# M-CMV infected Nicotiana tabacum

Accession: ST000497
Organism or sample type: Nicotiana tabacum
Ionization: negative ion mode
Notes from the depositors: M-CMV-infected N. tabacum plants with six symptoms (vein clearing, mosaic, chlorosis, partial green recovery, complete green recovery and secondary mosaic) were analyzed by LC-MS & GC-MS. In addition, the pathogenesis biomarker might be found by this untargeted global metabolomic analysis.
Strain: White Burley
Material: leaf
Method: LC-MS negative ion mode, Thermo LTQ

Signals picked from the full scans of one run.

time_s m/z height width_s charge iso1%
191 486.8 5.1e4 2 1 31
191 488.8 2.4e4 2 1 18
191 484.9 2.3e4 2 1 42
191 509.1 7.2e3 2 1 26
194 229.1 1.3e4 2 1 19
195 698.3 4.1e4 2 1 38
195 535.3 4.0e4 3 1 28
199 151.0 1.5e4 182 - -
200 803.1 1.4e4 2 - -
202 821.2 2.1e4 3 1 49
207 449.2 3.3e4 2 1 24
208 837.3 8.2e3 2 1 38
208 454.7 1.7e4 2 - -
208 411.0 7.1e3 2 1 27
213 144.1 1.1e4 2 - -
213 299.3 4.6e4 2 1 18
215 102.0 1.1e4 208 - -
217 835.4 8.2e3 2 1 39
219 413.1 1.1e4 2 1 26
219 431.3 1.1e4 2 1 23
220 444.4 8.0e3 2 1 30
220 821.4 4.5e5 2 1 39
220 843.3 1.5e4 2 1 51
220 698.4 1.1e4 3 1 34
223 481.3 7.7e3 3 1 28
225 341.2 8.0e3 2 1 22
226 803.4 7.1e3 3 1 56
229 821.2 1.1e4 2 1 39
229 325.3 6.8e3 2 1 23
230 401.2 1.0e4 3 - -
230 341.2 7.5e3 2 1 21
230 857.3 6.8e3 2 1 54
230 835.4 2.3e5 2 1 47
230 92.1 7.0e3 3 - -
232 369.1 1.5e4 2 1 21
234 805.4 4.0e4 2 1 45
237 413.2 1.5e4 2 1 22
238 357.1 6.8e3 2 1 13
240 819.3 1.6e4 2 1 39
242 371.3 1.6e4 2 1 29
